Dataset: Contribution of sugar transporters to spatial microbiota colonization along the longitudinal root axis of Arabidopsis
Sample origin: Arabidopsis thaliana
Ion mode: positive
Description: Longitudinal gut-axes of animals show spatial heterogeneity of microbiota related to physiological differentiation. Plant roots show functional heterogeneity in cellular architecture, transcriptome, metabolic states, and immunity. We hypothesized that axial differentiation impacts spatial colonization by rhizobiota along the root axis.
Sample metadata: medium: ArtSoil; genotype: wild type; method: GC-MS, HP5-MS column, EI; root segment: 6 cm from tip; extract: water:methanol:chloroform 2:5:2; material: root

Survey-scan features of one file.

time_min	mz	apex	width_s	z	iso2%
19.84	449.219	6.3e3	2	-	-
19.84	368.164	6.0e3	1	-	-
19.84	278.143	5.9e3	2	-	-
19.84	565.287	5.8e3	2	1	-
19.84	99.060	5.8e3	2	-	-
19.84	128.065	5.8e3	2	-	-
19.84	301.140	5.5e3	2	-	-
19.84	405.186	5.4e3	1	-	-
19.84	87.063	5.4e3	2	-	-
19.84	371.145	5.3e3	1	-	-
19.84	213.086	5.3e3	1	-	-
19.84	235.109	4.9e3	2	-	-
19.84	323.166	4.5e3	2	-	-
19.84	288.130	4.4e3	2	-	-
19.84	369.302	4.4e3	1	-	-
19.84	284.134	4.3e3	2	-	-
19.84	382.190	4.3e3	2	-	-
19.84	70.036	4.3e3	2	-	-
19.84	67.020	4.2e3	2	-	-
19.84	468.229	4.1e3	2	-	-
19.84	174.074	4.1e3	2	-	-
19.84	71.023	3.5e3	1	-	-
19.84	525.256	3.5e3	2	-	-
19.84	65.041	3.4e3	2	-	-
19.84	88.036	3.1e3	2	-	-
19.84	311.136	3.1e3	1	-	-
19.84	394.193	3.1e3	2	-	-
19.84	395.196	3.0e3	1	-	-
19.84	267.113	3.0e3	1	-	-
19.84	95.047	2.9e3	2	-	-
19.84	407.196	2.8e3	2	-	-
19.84	344.166	2.7e3	2	-	-
19.84	82.077	2.7e3	2	-	-
19.84	392.187	2.7e3	2	-	-
19.84	100.034	2.6e3	2	-	-
19.84	406.193	2.6e3	2	-	-
19.84	237.100	2.5e3	1	-	-
19.84	723.342	2.4e3	2	-	-
19.84	635.297	2.4e3	1	-	-
19.84	162.085	2.3e3	2	-	-
19.84	517.239	2.3e3	1	-	-
19.84	417.172	2.3e3	2	-	-
19.84	369.136	1.4e4	1	-	-
19.84	132.046	8.5e3	2	-	-
19.84	67.056	7.3e3	2	-	-
19.84	370.136	7.1e3	2	-	-
19.84	287.124	6.7e3	2	-	-
19.84	78.037	5.9e3	13	-	-
19.84	376.189	5.1e3	2	-	-
19.84	460.975	4.6e3	2	-	-
19.84	391.190	4.5e3	2	-	-
19.84	297.115	4.5e3	1	-	-
19.84	315.137	4.2e3	1	-	-
19.84	66.023	4.1e3	4	-	-
19.84	249.116	4.1e3	2	-	-
19.84	433.100	4.0e3	2	-	-
19.84	266.117	3.9e3	1	-	-
19.84	475.025	3.9e3	2	-	-
19.84	276.123	3.6e3	1	-	-
19.84	126.049	3.3e3	2	-	-
19.84	329.142	2.8e3	1	-	-
19.84	476.023	2.4e3	1	-	-
19.84	723.334	2.3e3	1	-	-
19.84	384.982	2.3e3	2	-	-
19.85	415.053	1.2e4	2	1	30
19.85	267.012	1.2e4	2	1	-
19.85	401.002	1.1e4	2	1	-
19.85	325.001	8.3e3	2	1	-
19.85	265.033	6.3e3	2	-	-
19.85	399.022	5.4e3	2	-	-
19.85	460.970	5.0e3	1	-	-
19.85	577.148	4.9e3	2	-	-
19.85	489.076	3.8e3	2	-	-
19.85	458.991	3.6e3	2	-	-
19.85	284.061	3.4e3	2	-	-
19.85	578.149	3.4e3	1	-	-
19.85	534.993	3.2e3	2	-	-
19.85	413.072	3.2e3	2	-	-
19.85	327.981	3.1e3	2	-	-
19.85	651.169	3.0e3	1	-	-
19.85	249.000	2.8e3	2	-	-
19.85	328.978	2.5e3	1	-	-
19.85	400.021	2.4e3	2	-	-
19.86	197.071	1.8e4	2	1	-
19.89	284.135	1.3e4	2	1	11
19.89	212.094	2.3e3	2	-	-
19.94	327.037	2.6e3	2	1	-
19.99	239.245	2.7e3	2	-	-
19.99	327.037	2.6e3	3	-	-
20.00	129.074	2.9e3	9	-	-
20.02	209.038	2.6e3	7	-	-
20.04	133.019	3.0e3	5	-	-
20.04	129.041	3.0e3	3	-	-
20.05	117.040	4.7e3	2	-	-
20.09	133.020	3.2e3	11	-	-
20.12	327.043	2.7e3	3	-	-
20.16	217.108	6.8e3	6	-	-
20.22	295.114	7.2e3	2	1	26
20.22	369.136	6.1e3	2	1	-
20.22	222.092	3.2e3	2	-	-
20.23	221.092	1.3e4	2	1	14
20.26	327.040	3.1e3	10	1	-
20.27	133.022	2.7e3	2	-	-
20.33	356.177	3.7e3	2	1	19
20.33	450.228	2.5e3	1	-	-
20.33	133.019	3.1e3	2	-	-
20.34	327.040	2.9e3	3	-	-
20.34	399.345	2.6e3	2	-	-
20.35	133.023	3.3e3	2	-	-
20.40	133.020	3.8e3	6	-	-
20.40	242.106	7.4e3	2	-	-
20.41	314.149	5.5e3	2	-	-
20.41	450.228	2.6e3	2	-	-
20.41	283.065	2.4e3	4	-	-
20.43	348.174	4.1e3	1	1	16
20.45	71.087	2.5e3	2	-	-
20.45	70.080	2.3e3	2	-	-
20.46	185.124	9.8e3	2	1	-
20.46	327.038	2.8e3	4	-	-
20.46	243.132	4.2e3	2	1	-
20.46	129.076	3.4e3	3	-	-
20.46	331.168	3.0e3	2	-	-
20.46	191.099	1.5e4	2	1	10
20.46	217.110	1.2e4	3	1	-
20.46	204.107	7.9e3	2	-	-
20.46	169.075	6.1e3	2	1	-
20.46	271.129	5.4e3	2	-	-
20.46	319.167	2.9e3	2	1	16
20.54	327.044	3.3e3	1	-	-
20.55	362.182	3.7e3	2	-	-
20.55	133.020	3.5e3	3	-	-
20.55	327.038	3.1e3	4	-	-
20.55	66.023	2.8e3	176	-	-
20.55	218.114	2.5e3	8	-	-
20.55	204.107	1.0e4	2	1	12
20.59	327.042	3.1e3	2	-	-
20.60	425.398	9.5e3	2	1	8
20.60	145.075	2.5e3	2	-	-
20.60	117.041	1.7e4	2	1	8
20.60	129.043	8.0e3	2	-	-
20.60	361.182	5.8e3	2	-	-
20.60	440.422	4.4e3	2	1	-
20.62	217.108	7.5e3	5	-	-
20.62	319.169	2.3e3	4	-	-
20.62	284.060	2.7e3	2	-	-
20.63	415.055	8.5e3	2	-	-
20.63	326.982	6.3e3	2	-	-
20.63	265.035	5.0e3	3	-	-
20.63	399.021	3.6e3	2	1	-
20.63	279.083	3.4e3	2	-	-
20.63	475.024	2.7e3	2	-	-
20.63	205.060	2.6e3	2	-	-
20.63	433.103	2.4e3	2	1	-
20.63	327.982	2.4e3	1	-	-
20.63	248.998	2.3e3	21	-	-
20.63	295.115	1.4e4	2	1	19
20.63	267.013	9.5e3	2	1	-
20.63	369.136	8.6e3	2	1	24
20.63	401.003	7.9e3	2	1	-
20.63	325.003	5.5e3	2	-	-
20.63	327.038	4.4e3	2	1	-
20.63	416.055	4.1e3	2	-	-
20.63	460.974	2.9e3	2	-	-
20.63	417.053	2.8e3	2	-	-
20.63	339.054	2.5e3	2	-	-
20.63	489.079	2.5e3	2	1	34
20.63	209.038	6.0e3	20	-	-
20.63	133.053	2.6e3	2	-	-
20.64	133.020	3.7e3	4	-	-
20.66	133.025	3.8e3	1	-	-
20.67	327.036	3.5e3	1	-	-
20.68	133.020	3.5e3	2	-	-
20.73	217.108	7.8e3	9	-	-
20.73	327.038	3.4e3	3	-	-
20.81	327.041	3.7e3	6	-	-
20.83	267.017	2.4e3	6	-	-
20.84	217.110	1.0e4	4	1	-
20.84	361.182	7.8e3	3	-	-
20.84	191.098	2.3e3	11	-	-
20.89	271.127	2.6e3	2	-	-
20.89	361.182	1.2e4	2	1	16
20.89	312.134	5.8e3	2	-	-
20.89	169.075	3.4e3	2	1	-
20.89	243.131	2.8e3	2	1	-
20.89	267.020	2.7e3	7	-	-
20.90	355.086	3.0e3	3	-	-
20.92	327.042	3.9e3	6	-	-
20.93	283.061	2.7e3	3	-	-
20.95	327.036	3.6e3	3	-	-
20.96	355.083	3.1e3	3	-	-
20.96	217.112	1.7e4	3	1	-
20.96	361.182	1.3e4	2	1	16
20.96	243.130	2.7e3	3	-	-
20.96	169.074	3.5e3	2	1	-
20.96	191.097	2.9e3	10	1	-
20.96	271.127	2.9e3	3	-	-
20.97	133.023	4.1e3	3	-	-
20.98	205.103	4.8e3	2	-	-
20.99	277.141	4.1e3	1	1	-
20.99	450.229	2.4e3	3	-	-
20.99	254.028	2.3e3	17	-	-
20.99	267.017	2.9e3	15	-	-
21.00	221.092	1.2e4	2	1	15
21.00	295.114	6.5e3	2	1	23
21.00	369.136	5.2e3	2	-	-
21.01	342.030	2.7e3	4	-	-
21.02	327.040	4.3e3	4	-	-
21.03	267.021	2.3e3	1	-	-
21.03	254.029	2.3e3	1	-	-
21.06	133.024	4.5e3	2	-	-
21.06	319.167	2.6e3	3	1	-
21.07	243.131	3.7e3	2	-	-
21.07	129.075	3.5e3	4	-	-
21.07	332.175	2.8e3	2	-	-
21.07	271.128	5.1e3	2	1	-
21.07	169.074	5.0e3	2	1	-
21.07	332.179	3.2e3	2	-	-
21.07	117.041	2.6e3	4	-	-
21.08	129.041	2.7e3	12	-	-
21.13	267.022	2.6e3	2	-	-
21.13	133.023	4.4e3	3	-	-
21.14	117.039	2.3e3	4	-	-
21.18	218.116	3.0e3	3	-	-
21.21	248.998	2.5e3	10	-	-
21.22	133.024	4.5e3	4	-	-
21.23	331.076	2.8e3	33	-	-
21.29	179.077	8.0e3	1	1	-
21.29	189.082	6.4e3	2	1	-
21.29	129.076	5.9e3	3	-	-
21.29	133.020	5.4e3	9	-	-
21.29	119.052	4.7e3	2	-	-
21.29	319.169	3.8e3	3	-	-
21.29	117.041	3.7e3	4	-	-
21.29	133.050	3.6e3	3	-	-
21.29	157.073	2.5e3	2	-	-
21.29	173.071	2.4e3	2	-	-
21.29	218.117	7.3e3	3	-	-
21.29	191.098	6.8e3	3	-	-
21.29	327.040	4.8e3	13	-	-
21.29	129.041	4.6e3	2	-	-
21.29	331.169	4.5e3	2	-	-
21.29	169.075	4.3e3	2	-	-
21.29	103.060	4.1e3	3	1	-
21.29	137.064	3.9e3	2	-	-
21.29	219.112	3.2e3	3	-	-
21.29	305.152	2.5e3	2	-	-
21.29	220.104	2.4e3	2	-	-
21.30	331.075	3.1e3	3	-	-
21.30	243.122	2.3e3	2	-	-
21.32	327.037	4.8e3	1	-	-
21.35	225.052	2.5e3	30	-	-
21.35	401.002	6.6e3	2	1	-
21.35	369.135	6.6e3	2	-	-
21.35	327.041	5.8e3	2	-	-
21.35	577.148	3.0e3	2	1	47
21.35	193.008	2.6e3	2	-	-
21.35	279.082	2.6e3	3	-	-
21.35	205.057	2.5e3	1	-	-
21.36	295.114	1.2e4	2	1	20
21.36	267.014	8.6e3	3	-	-
21.36	415.053	7.9e3	2	1	28
21.36	326.983	6.6e3	2	-	-
21.36	432.102	4.3e3	2	1	14
21.36	399.022	3.4e3	2	1	-
21.36	73.127	3.2e3	4	-	-
21.36	133.050	3.0e3	5	-	-
21.36	370.136	2.8e3	2	-	-
21.36	339.052	2.6e3	2	-	-
21.36	207.169	2.5e3	8	-	-
21.36	460.976	2.5e3	2	-	-
21.36	284.060	2.3e3	2	-	-
21.36	489.077	2.3e3	2	1	-
21.36	325.001	5.2e3	3	1	-
21.36	193.003	2.9e3	10	-	-
21.36	268.021	2.3e3	2	-	-
21.44	133.019	4.6e3	2	-	-
21.48	193.004	2.5e3	2	-	-
21.49	331.076	3.9e3	18	-	-
21.50	297.131	3.6e3	2	-	-
21.50	77.039	1.3e4	3	-	-
21.50	105.037	9.0e3	2	1	-
21.50	131.040	7.4e3	117	-	-
21.50	331.168	5.9e3	2	-	-
21.50	173.069	2.9e3	2	-	-
21.50	119.050	2.4e3	2	-	-
21.50	189.083	1.9e4	2	1	-
21.50	137.065	1.4e4	2	1	-
21.50	361.181	1.2e4	2	1	23
21.50	91.057	1.1e4	2	1	-
21.50	129.041	9.9e3	2	-	-
21.50	103.060	8.4e3	2	-	-
21.50	133.019	8.3e3	6	-	-
21.50	169.075	7.9e3	2	1	-
21.50	159.055	6.7e3	1	-	-
21.50	133.051	6.2e3	3	-	-
21.50	89.045	4.9e3	2	1	-
21.50	203.099	4.0e3	2	-	-
21.50	220.106	3.9e3	1	-	-
21.50	93.073	3.9e3	2	-	-
21.50	233.111	3.5e3	3	1	-
21.50	332.173	3.3e3	2	-	-
21.50	231.106	3.3e3	1	-	-
21.50	229.116	3.0e3	2	-	-
21.50	193.001	3.0e3	6	-	-
21.50	333.166	2.4e3	3	-	-
21.51	129.076	1.6e4	2	-	-
21.51	319.169	8.2e3	2	1	16
21.51	139.080	7.8e3	2	1	10
21.51	117.041	7.6e3	2	-	-
21.51	257.126	6.5e3	2	1	41
21.51	143.059	5.2e3	2	-	-
21.51	157.073	4.5e3	2	1	-
21.51	271.125	4.4e3	2	1	-
21.51	107.053	3.3e3	2	-	-
21.51	116.035	2.8e3	2	-	-
21.51	69.032	2.5e3	2	-	-
21.51	305.153	9.4e3	2	1	18
21.51	289.140	5.8e3	2	1	48
21.51	327.041	5.4e3	2	-	-
21.51	230.122	4.0e3	2	-	-
21.51	569.285	3.4e3	2	1	30
21.52	433.224	1.0e4	2	1	26
21.52	318.161	6.0e3	2	-	-
21.52	593.288	5.6e3	2	1	35
21.52	343.169	2.9e3	2	-	-
21.52	683.343	2.6e3	2	1	45
21.52	293.151	2.3e3	1	1	-
21.52	119.003	2.3e3	14	-	-
21.54	133.022	5.3e3	7	-	-
21.56	218.112	2.9e3	9	-	-
21.56	267.019	3.2e3	2	-	-
21.63	327.038	5.9e3	11	-	-
21.64	361.182	3.1e3	2	-	-
21.66	343.043	2.5e3	2	-	-
21.67	133.050	2.6e3	2	-	-
21.67	343.047	2.5e3	5	-	-
21.72	193.005	2.8e3	3	-	-
21.73	369.136	5.8e3	2	1	27
21.73	267.017	5.0e3	14	-	-
21.73	326.979	3.4e3	1	-	-
21.73	357.084	2.5e3	8	-	-
21.73	221.092	1.6e4	2	1	14
21.73	295.114	8.2e3	2	1	20
21.73	343.044	2.9e3	5	-	-
21.78	255.029	2.3e3	3	-	-
21.78	254.027	3.6e3	48	-	-
21.78	193.001	3.2e3	3	-	-
21.79	248.998	3.4e3	31	-	-
21.79	346.100	2.6e3	19	-	-
21.80	193.005	3.0e3	2	-	-
21.81	328.041	2.5e3	7	-	-
21.81	343.049	2.6e3	2	-	-
21.81	255.026	2.5e3	4	-	-
21.82	193.003	3.4e3	10	-	-
21.84	294.133	3.0e3	2	-	-
21.84	203.094	2.7e3	1	-	-
21.84	127.029	2.3e3	24	-	-
21.84	243.132	1.9e4	2	1	-
21.84	271.129	1.7e4	2	1	15
21.84	309.146	8.6e3	2	1	11
21.84	131.046	7.8e3	1	-	-
21.84	331.170	6.6e3	1	-	-
21.84	189.084	5.6e3	2	1	-
21.84	293.149	5.6e3	1	-	-
21.84	236.131	4.2e3	2	-	-
21.84	235.123	3.8e3	2	-	-
21.84	294.129	3.7e3	2	-	-
21.84	229.117	3.6e3	2	-	-
21.84	119.049	2.7e3	1	-	-
21.84	332.170	2.7e3	2	-	-
21.84	81.036	2.5e3	2	-	-
21.84	255.026	2.5e3	4	-	-
21.84	127.033	2.4e3	2	-	-
21.84	346.111	2.3e3	1	-	-
21.84	129.076	1.3e4	2	-	-
21.84	129.041	9.9e3	2	-	-
21.84	103.060	8.5e3	2	1	-
21.84	319.169	6.0e3	2	-	-
21.84	232.104	5.7e3	2	-	-
21.84	234.115	4.8e3	2	-	-
21.84	133.053	4.8e3	2	-	-
21.84	245.120	4.2e3	2	-	-
21.84	147.179	4.0e3	82	-	-
21.84	157.075	3.6e3	2	-	-
21.84	89.044	3.0e3	2	-	-
21.84	206.103	2.9e3	2	-	-
21.84	155.089	2.8e3	2	-	-
21.84	192.095	2.8e3	2	-	-
21.84	155.057	2.7e3	1	-	-
21.84	143.061	2.7e3	5	-	-
21.84	333.180	2.6e3	2	-	-
21.84	257.110	2.4e3	3	-	-
21.85	133.019	7.6e3	2	-	-
21.86	117.039	2.7e3	2	-	-
21.87	343.046	2.9e3	4	-	-
21.87	119.002	2.4e3	16	-	-
21.88	305.154	4.8e3	2	-	-
21.88	219.110	2.6e3	2	-	-
21.88	523.277	2.3e3	2	1	36
21.88	191.099	2.0e4	2	1	11
